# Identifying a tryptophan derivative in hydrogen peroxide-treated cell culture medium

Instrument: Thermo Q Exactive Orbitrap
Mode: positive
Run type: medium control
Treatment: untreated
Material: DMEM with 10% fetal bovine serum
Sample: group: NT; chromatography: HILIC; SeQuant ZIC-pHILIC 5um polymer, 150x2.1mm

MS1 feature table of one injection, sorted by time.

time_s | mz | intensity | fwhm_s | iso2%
268 | 208.1536 | 7.3e4 | 21 | -
268 | 79.0417 | 6.3e4 | 5 | -
268 | 79.0093 | 5.3e4 | 6 | -
268 | 319.0953 | 2.6e4 | 24 | -
269 | 80.0499 | 9.7e4 | 5 | -
269 | 120.0478 | 9.4e4 | 14 | -
269 | 131.1083 | 6.3e4 | 16 | -
269 | 122.6804 | 4.8e4 | 16 | -
269 | 228.2314 | 4.6e4 | 174 | -
269 | 123.4335 | 4.2e4 | 6 | -
269 | 405.1981 | 3.8e4 | 33 | -
269 | 89.0865 | 3.6e4 | 12 | -
269 | 322.9089 | 3.3e4 | 71 | -
269 | 74.1084 | 2.9e4 | 58 | -
269 | 135.0664 | 2.7e4 | 26 | -
271 | 81.0175 | 3.1e5 | 16 | -
271 | 194.0806 | 1.2e5 | 50 | -
271 | 218.0804 | 7.7e4 | 53 | -
271 | 122.0716 | 7.3e4 | 11 | -
271 | 114.0552 | 6.6e4 | 20 | -
271 | 135.1166 | 5.6e4 | 28 | -
271 | 202.1178 | 5.2e4 | 20 | -
271 | 213.0935 | 2.7e4 | 10 | -
272 | 123.1292 | 3.2e5 | 6 | -
272 | 123.0335 | 8.7e4 | 15 | -
272 | 534.2528 | 6.4e4 | 51 | -
272 | 228.0008 | 5.8e4 | 10 | -
272 | 118.0864 | 5.7e4 | 47 | -
272 | 218.1532 | 5.2e4 | 36 | -
272 | 628.3283 | 3.5e4 | 11 | -
272 | 904.7880 | 3.1e4 | 23 | -
272 | 226.1950 | 3.0e4 | 20 | -
272 | 148.0866 | 3.0e4 | 80 | -
272 | 115.4051 | 3.0e4 | 19 | -
272 | 322.1848 | 2.9e4 | 28 | -
272 | 171.1202 | 2.8e4 | 10 | -
272 | 536.1633 | 2.6e4 | 34 | -
273 | 79.0089 | 1.3e5 | 15 | -
273 | 79.0418 | 1.1e5 | 10 | -
273 | 147.0630 | 5.6e4 | 13 | -
273 | 449.2196 | 4.4e4 | 51 | -
273 | 186.9380 | 3.6e4 | 19 | -
273 | 620.2892 | 3.4e4 | 21 | -
273 | 202.1067 | 3.0e4 | 10 | -
273 | 171.1374 | 2.9e4 | 40 | -
273 | 433.3294 | 2.7e4 | 11 | -
274 | 191.0905 | 9.8e4 | 23 | -
274 | 226.0027 | 9.5e4 | 14 | -
274 | 120.0481 | 7.3e4 | 9 | -
274 | 79.0348 | 7.2e4 | 10 | -
274 | 122.6775 | 6.7e4 | 18 | -
274 | 75.1004 | 6.5e4 | 213 | -
274 | 628.3194 | 4.5e4 | 14 | -
274 | 466.2266 | 4.4e4 | 19 | -
274 | 461.6248 | 4.0e4 | 16 | -
274 | 227.1745 | 3.8e4 | 22 | -
274 | 133.8425 | 3.1e4 | 12 | -
274 | 100.5307 | 2.9e4 | 15 | -
274 | 157.0791 | 2.9e4 | 15 | -
274 | 88.3569 | 2.7e4 | 19 | -
274 | 259.1065 | 2.6e4 | 9 | -
276 | 80.0251 | 1.2e5 | 19 | -
276 | 213.0724 | 4.8e4 | 16 | -
276 | 105.0450 | 4.8e4 | 16 | -
276 | 299.1090 | 4.7e4 | 154 | -
276 | 129.1022 | 4.5e4 | 25 | -
276 | 127.0726 | 4.4e4 | 30 | -
276 | 80.0211 | 4.1e4 | 21 | -
276 | 353.4305 | 3.4e4 | 14 | -
276 | 467.1869 | 3.2e4 | 15 | -
276 | 371.2965 | 2.8e4 | 33 | -
277 | 284.3301 | 1.7e5 | 45 | -
277 | 314.1795 | 5.5e4 | 24 | -
277 | 280.2737 | 5.0e4 | 41 | -
277 | 186.1846 | 3.8e4 | 42 | -
277 | 186.1483 | 3.3e4 | 12 | -
277 | 279.2528 | 3.2e4 | 23 | -
278 | 80.0500 | 1.3e5 | 15 | -
278 | 237.1336 | 9.8e4 | 23 | -
278 | 144.0653 | 7.3e4 | 41 | -
278 | 122.6811 | 5.2e4 | 14 | -
278 | 123.4309 | 4.4e4 | 20 | -
278 | 74.0854 | 3.0e4 | 117 | -
278 | 211.1798 | 2.8e4 | 50 | -
280 | 96.0448 | 2.4e5 | 21 | -
280 | 123.4346 | 5.8e4 | 10 | -
280 | 102.0553 | 5.6e4 | 37 | -
280 | 126.0774 | 4.3e4 | 22 | -
280 | 128.0816 | 4.0e4 | 10 | -
280 | 130.1590 | 3.6e4 | 10 | -
281 | 123.1292 | 3.3e5 | 5 | -
281 | 122.9803 | 2.7e5 | 5 | -
281 | 124.0339 | 1.2e5 | 9 | -
281 | 139.0976 | 1.0e5 | 21 | -
281 | 127.0866 | 7.4e4 | 54 | -
281 | 301.2547 | 6.9e4 | 24 | -
281 | 149.0819 | 5.9e4 | 14 | -
281 | 230.1490 | 5.0e4 | 21 | -
281 | 172.0963 | 4.4e4 | 42 | -
281 | 91.0295 | 4.1e4 | 39 | -
281 | 179.0921 | 3.8e4 | 6 | -
281 | 112.0760 | 3.7e4 | 21 | -
281 | 461.6198 | 3.5e4 | 8 | -
281 | 84.0449 | 3.3e4 | 9 | -
281 | 185.1167 | 2.7e4 | 21 | -
281 | 213.0935 | 2.6e4 | 15 | -
282 | 363.1828 | 7.6e4 | 70 | -
282 | 285.3334 | 4.2e4 | 36 | -
282 | 662.4988 | 3.9e4 | 167 | -
282 | 100.0509 | 3.6e4 | 9 | -
282 | 212.0320 | 3.4e4 | 59 | -
282 | 169.0966 | 3.2e4 | 38 | -
282 | 744.5875 | 3.1e4 | 9 | -
282 | 138.0659 | 3.0e4 | 35 | -
283 | 97.0400 | 2.5e5 | 10 | -
283 | 143.0812 | 4.1e4 | 27 | -
283 | 149.0457 | 3.1e4 | 26 | -
283 | 427.3768 | 3.1e4 | 49 | -
283 | 126.0775 | 2.8e4 | 51 | -
284 | 168.0894 | 1.4e5 | 22 | -
284 | 159.1569 | 5.5e4 | 116 | -
284 | 444.4034 | 3.7e4 | 72 | -
286 | 167.2094 | 2.9e4 | 14 | -
287 | 167.1309 | 1.7e5 | 15 | -
287 | 124.0866 | 1.4e5 | 18 | -
287 | 123.1303 | 1.1e5 | 24 | -
287 | 120.0658 | 9.0e4 | 22 | -
287 | 166.9744 | 5.0e4 | 8 | -
287 | 225.9472 | 4.1e4 | 26 | -
287 | 168.9455 | 3.1e4 | 108 | -
287 | 153.0906 | 2.9e4 | 31 | -
288 | 123.0314 | 2.0e5 | 8 | -
289 | 166.0495 | 5.1e4 | 32 | -
291 | 247.1724 | 6.3e4 | 42 | -
291 | 144.9273 | 5.4e4 | 190 | -
291 | 264.0984 | 5.2e4 | 30 | -
291 | 205.0634 | 3.9e4 | 30 | -
293 | 162.0887 | 6.7e4 | 22 | -
293 | 251.0895 | 4.5e4 | 22 | -
293 | 203.1384 | 4.2e4 | 47 | -
293 | 252.0866 | 3.0e4 | 25 | -
293 | 265.0909 | 2.8e4 | 21 | -
293 | 124.1121 | 2.7e4 | 16 | -
293 | 250.0927 | 2.6e4 | 20 | -
295 | 152.0495 | 3.4e5 | 25 | -
295 | 142.1225 | 5.7e4 | 33 | -
295 | 212.0402 | 2.7e4 | 7 | -
296 | 138.0548 | 4.0e4 | 27 | -
296 | 81.0453 | 3.8e4 | 45 | -
297 | 188.1275 | 2.0e5 | 51 | -
297 | 102.0917 | 5.0e4 | 57 | -
297 | 108.0559 | 3.9e4 | 26 | -
297 | 210.1093 | 3.2e4 | 33 | -
299 | 176.0371 | 2.3e5 | 32 | -
300 | 197.1026 | 9.6e4 | 22 | -
301 | 180.0441 | 1.2e5 | 35 | -
303 | 270.1537 | 5.5e4 | 54 | -
305 | 253.1276 | 4.2e4 | 64 | -
305 | 149.0999 | 2.8e4 | 20 | -
307 | 239.1382 | 1.8e5 | 306 | -
307 | 283.0736 | 3.8e4 | 37 | -
308 | 256.2989 | 4.2e4 | 51 | -
309 | 281.0635 | 2.6e4 | 20 | -
311 | 230.0597 | 2.1e5 | 25 | -
311 | 233.1488 | 6.3e4 | 42 | -
315 | 121.0398 | 2.7e5 | 24 | -
315 | 150.0340 | 3.9e4 | 30 | -
315 | 156.0629 | 3.4e4 | 21 | -
316 | 139.0500 | 3.7e5 | 27 | -
316 | 151.0976 | 2.9e4 | 11 | -
319 | 106.0866 | 2.3e5 | 19 | -
319 | 116.0708 | 1.6e5 | 26 | -
319 | 146.0269 | 1.0e5 | 30 | -
319 | 271.0737 | 7.5e4 | 32 | -
319 | 170.0809 | 3.8e4 | 22 | -
319 | 120.0558 | 2.7e4 | 20 | -
319 | 275.0808 | 2.6e4 | 30 | -
320 | 73.0767 | 2.5e5 | 5 | -
320 | 140.0818 | 1.9e5 | 8 | -
320 | 87.0558 | 9.0e4 | 18 | -
320 | 128.0820 | 5.0e4 | 10 | -
320 | 123.0666 | 3.9e4 | 8 | -
320 | 102.0666 | 2.7e4 | 8 | -
321 | 229.0578 | 3.5e4 | 18 | -
323 | 122.0715 | 1.4e5 | 10 | -
323 | 137.0822 | 1.0e5 | 8 | -
323 | 151.0976 | 7.8e4 | 11 | -
323 | 170.0921 | 6.4e4 | 25 | -
323 | 179.0923 | 3.7e4 | 11 | -
323 | 154.0973 | 3.6e4 | 10 | -
323 | 164.0929 | 3.1e4 | 8 | -
323 | 193.1080 | 2.6e4 | 10 | -
328 | 124.0394 | 1.2e5 | 27 | -
328 | 229.1540 | 8.2e4 | 35 | -
328 | 183.1012 | 5.4e4 | 37 | -
330 | 150.0547 | 2.0e5 | 18 | -
330 | 241.1037 | 3.3e4 | 33 | -
331 | 139.0865 | 3.5e4 | 27 | -
333 | 230.1510 | 4.3e4 | 35 | -
333 | 219.0791 | 3.4e4 | 35 | -
335 | 209.1015 | 1.0e5 | 34 | -
335 | 245.0582 | 3.4e4 | 41 | -
337 | 294.2530 | 1.2e5 | 43 | -
337 | 211.9959 | 9.7e4 | 21 | -
337 | 128.0707 | 8.5e4 | 78 | -
337 | 189.1229 | 7.5e4 | 56 | -
337 | 212.0395 | 6.6e4 | 14 | -
337 | 154.0608 | 4.5e4 | 27 | -
337 | 206.0807 | 4.4e4 | 24 | -
337 | 226.1277 | 3.6e4 | 34 | -
337 | 144.9507 | 2.7e4 | 31 | -
338 | 269.1598 | 3.1e4 | 32 | -
338 | 251.9880 | 2.9e4 | 21 | -
339 | 127.0503 | 3.0e4 | 17 | -
343 | 156.1017 | 9.2e4 | 30 | -
343 | 174.1122 | 8.0e4 | 31 | -
343 | 75.0559 | 5.2e4 | 18 | -
343 | 128.1071 | 3.4e4 | 33 | -
343 | 194.0477 | 2.9e4 | 26 | -
346 | 269.0222 | 4.0e4 | 26 | -
348 | 124.0870 | 2.5e5 | 107 | -
348 | 73.0766 | 2.5e5 | 7 | -
348 | 140.0817 | 2.1e5 | 7 | -
348 | 122.0714 | 1.9e5 | 7 | -
348 | 167.0925 | 1.9e5 | 6 | -
348 | 137.0821 | 1.6e5 | 6 | -
348 | 117.0661 | 1.3e5 | 12 | -
348 | 162.9841 | 1.2e5 | 116 | -
348 | 100.0397 | 1.1e5 | 18 | -
348 | 282.1901 | 1.0e5 | 26 | -
348 | 136.0869 | 9.6e4 | 6 | -
348 | 128.0819 | 7.9e4 | 7 | -
348 | 154.0973 | 7.9e4 | 6 | -
348 | 151.0977 | 7.9e4 | 9 | -
348 | 114.0664 | 6.8e4 | 6 | -
348 | 149.0820 | 6.0e4 | 9 | -
348 | 179.0923 | 5.2e4 | 7 | -
348 | 123.0666 | 5.2e4 | 7 | -
348 | 152.0815 | 4.9e4 | 9 | -
348 | 193.1080 | 4.4e4 | 4 | -
348 | 141.0769 | 3.9e4 | 9 | -
348 | 183.0872 | 3.8e4 | 20 | -
348 | 131.0815 | 3.7e4 | 9 | -
348 | 148.0866 | 3.6e4 | 7 | -
348 | 126.1027 | 3.2e4 | 10 | -
348 | 165.0768 | 3.0e4 | 12 | -
348 | 142.0974 | 2.8e4 | 10 | -
348 | 102.0666 | 2.7e4 | 9 | -
348 | 150.1025 | 2.6e4 | 10 | -
349 | 215.1749 | 3.1e4 | 26 | -
351 | 268.1820 | 2.9e4 | 22 | -
352 | 272.0973 | 4.6e4 | 22 | -
352 | 140.0453 | 3.1e4 | 14 | -
353 | 269.0192 | 6.4e4 | 15 | -
353 | 373.0735 | 5.7e4 | 22 | -
353 | 270.0157 | 4.5e4 | 15 | -
353 | 304.2471 | 3.9e4 | 75 | -
353 | 138.0623 | 3.8e4 | 9 | -
353 | 95.0860 | 3.2e4 | 56 | -
353 | 78.9562 | 3.2e4 | 153 | -
355 | 480.1873 | 7.7e4 | 22 | -
355 | 479.1906 | 4.4e4 | 19 | -
355 | 242.2217 | 3.5e4 | 45 | -
356 | 134.0546 | 1.3e5 | 23 | -
356 | 88.0368 | 3.4e4 | 23 | -
358 | 191.0479 | 1.2e5 | 25 | -
358 | 481.1838 | 6.7e4 | 22 | -
358 | 100.0220 | 5.4e4 | 20 | -
358 | 139.0333 | 3.2e4 | 21 | -
358 | 102.0286 | 2.7e4 | 19 | -
359 | 252.2425 | 1.0e5 | 38 | -
359 | 219.1333 | 5.4e4 | 57 | -
359 | 372.0768 | 4.1e4 | 18 | -
359 | 199.9722 | 3.7e4 | 23 | -
359 | 136.0312 | 2.6e4 | 23 | -
360 | 263.2194 | 3.3e4 | 33 | -
361 | 220.0575 | 1.8e5 | 21 | -
361 | 212.0379 | 9.0e4 | 24 | -
361 | 305.0259 | 8.3e4 | 21 | -
361 | 261.1565 | 6.1e4 | 36 | -
361 | 135.0263 | 4.9e4 | 22 | -
361 | 176.0372 | 4.0e4 | 23 | -
361 | 374.0705 | 4.0e4 | 19 | -
361 | 144.9498 | 3.2e4 | 26 | -
363 | 137.0307 | 9.4e4 | 20 | -
363 | 179.0602 | 6.8e4 | 19 | -
363 | 93.0216 | 4.2e4 | 21 | -
363 | 137.0370 | 3.6e4 | 23 | -
363 | 97.0401 | 3.1e4 | 21 | -
363 | 257.1123 | 2.6e4 | 14 | -
363 | 219.9391 | 2.6e4 | 10 | -
364 | 148.0424 | 3.0e5 | 25 | -
364 | 184.0963 | 1.1e5 | 24 | -
364 | 175.0532 | 1.1e5 | 20 | -
364 | 226.2269 | 4.7e4 | 34 | -
365 | 264.0809 | 7.4e4 | 26 | -
365 | 246.1135 | 7.3e4 | 25 | -
365 | 177.9905 | 4.1e4 | 19 | -
365 | 180.1014 | 2.8e4 | 31 | -
367 | 288.0969 | 3.7e4 | 23 | -
367 | 190.1198 | 2.6e4 | 51 | -
368 | 220.1758 | 1.6e5 | 24 | -
368 | 305.2187 | 8.0e4 | 19 | -
368 | 165.1131 | 3.0e4 | 25 | -
369 | 202.1068 | 3.0e5 | 24 | -
369 | 306.1212 | 9.5e4 | 26 | -
369 | 178.0528 | 4.7e4 | 37 | -
369 | 135.0877 | 3.9e4 | 50 | -
369 | 242.0304 | 3.1e4 | 22 | -
370 | 209.1027 | 1.4e5 | 24 | -
370 | 230.2471 | 6.0e4 | 53 | -
370 | 346.0724 | 4.3e4 | 16 | -
370 | 182.0556 | 3.7e4 | 22 | -
370 | 461.2089 | 3.5e4 | 17 | -
372 | 154.0608 | 3.4e5 | 21 | -
372 | 225.0685 | 1.4e5 | 17 | -
372 | 291.2342 | 1.3e5 | 36 | -
372 | 324.0905 | 1.0e5 | 25 | -
372 | 215.1384 | 6.5e4 | 24 | -
372 | 305.0290 | 5.7e4 | 23 | -
372 | 137.9837 | 3.2e4 | 60 | -
372 | 453.1864 | 3.0e4 | 22 | -
372 | 120.1021 | 2.7e4 | 18 | -
372 | 124.0758 | 2.6e4 | 34 | -
373 | 258.0729 | 1.3e5 | 26 | -
373 | 276.1254 | 5.4e4 | 32 | -
375 | 160.0965 | 1.8e5 | 26 | -
375 | 212.1498 | 8.6e4 | 32 | -
375 | 150.1452 | 3.5e4 | 11 | -
375 | 242.1668 | 3.1e4 | 21 | -
375 | 138.0848 | 2.8e4 | 15 | -
376 | 198.0867 | 3.6e4 | 22 | -
377 | 158.1173 | 1.3e5 | 19 | -
377 | 290.1223 | 3.8e4 | 21 | -
381 | 237.0863 | 3.3e5 | 22 | -
381 | 137.0881 | 3.0e4 | 11 | -
384 | 133.0626 | 1.3e5 | 22 | -
384 | 90.0555 | 9.2e4 | 29 | -
384 | 219.0757 | 6.4e4 | 22 | -
384 | 91.0525 | 6.2e4 | 23 | -
384 | 165.0755 | 5.1e4 | 23 | -
384 | 238.0735 | 3.8e4 | 28 | -
385 | 214.0680 | 2.6e4 | 18 | -
386 | 114.0915 | 3.4e5 | 6 | -
386 | 186.0756 | 3.4e4 | 22 | -
386 | 226.0678 | 2.6e4 | 18 | -
388 | 146.0810 | 1.2e5 | 12 | -
388 | 100.1125 | 1.1e5 | 226 | -
388 | 175.1074 | 2.7e4 | 14 | -
389 | 250.1276 | 1.1e5 | 21 | -
389 | 182.1019 | 7.7e4 | 26 | -
389 | 166.0724 | 6.3e4 | 14 | -
389 | 141.0507 | 3.9e4 | 63 | -
389 | 370.1532 | 3.8e4 | 21 | -
391 | 146.1174 | 8.9e4 | 24 | -
391 | 192.0860 | 6.5e4 | 25 | -
391 | 338.1651 | 4.3e4 | 27 | -
391 | 167.0692 | 3.9e4 | 15 | -
391 | 261.1200 | 3.2e4 | 177 | -
392 | 132.0655 | 2.7e5 | 34 | -
392 | 328.1380 | 2.1e5 | 29 | -
392 | 350.1199 | 1.0e5 | 27 | -
392 | 400.8862 | 5.6e4 | 68 | -
392 | 105.0743 | 4.6e4 | 46 | -
392 | 396.9149 | 3.9e4 | 143 | -
392 | 391.9594 | 3.8e4 | 43 | -
393 | 114.0915 | 3.3e5 | 156 | -
393 | 73.0767 | 1.3e5 | 6 | -
393 | 163.0730 | 8.2e4 | 26 | -
395 | 100.0398 | 5.0e4 | 18 | -
396 | 185.1103 | 2.9e5 | 22 | -
396 | 166.0462 | 1.5e5 | 6 | -
398 | 145.1334 | 1.2e5 | 7 | -
398 | 176.0915 | 4.9e4 | 24 | -
398 | 300.1196 | 3.1e4 | 26 | -
399 | 158.0809 | 6.2e4 | 25 | -
401 | 241.1538 | 1.3e5 | 24 | -
401 | 208.0633 | 8.8e4 | 24 | -
401 | 187.1436 | 4.7e4 | 11 | -
401 | 255.1442 | 3.8e4 | 34 | -
401 | 315.1574 | 3.0e4 | 21 | -
401 | 268.0550 | 2.7e4 | 11 | -
402 | 193.0941 | 1.3e5 | 75 | -
402 | 194.0839 | 9.9e4 | 11 | -
402 | 105.0427 | 5.2e4 | 112 | -
402 | 217.1324 | 3.2e4 | 10 | -
402 | 267.0578 | 3.0e4 | 11 | -
402 | 246.0730 | 2.9e4 | 10 | -
403 | 236.0721 | 5.9e4 | 65 | -
403 | 258.1690 | 3.7e4 | 17 | -
403 | 130.0498 | 2.6e4 | 54 | -
405 | 212.0370 | 1.6e5 | 27 | -
405 | 235.0795 | 9.0e4 | 76 | -
405 | 144.0654 | 6.2e4 | 26 | -
405 | 120.0658 | 5.1e4 | 7 | -
405 | 216.1355 | 4.3e4 | 23 | -
406 | 148.0754 | 9.2e4 | 15 | -
406 | 121.0648 | 7.5e4 | 16 | -
406 | 113.0348 | 5.8e4 | 20 | -
406 | 301.1707 | 5.6e4 | 20 | -
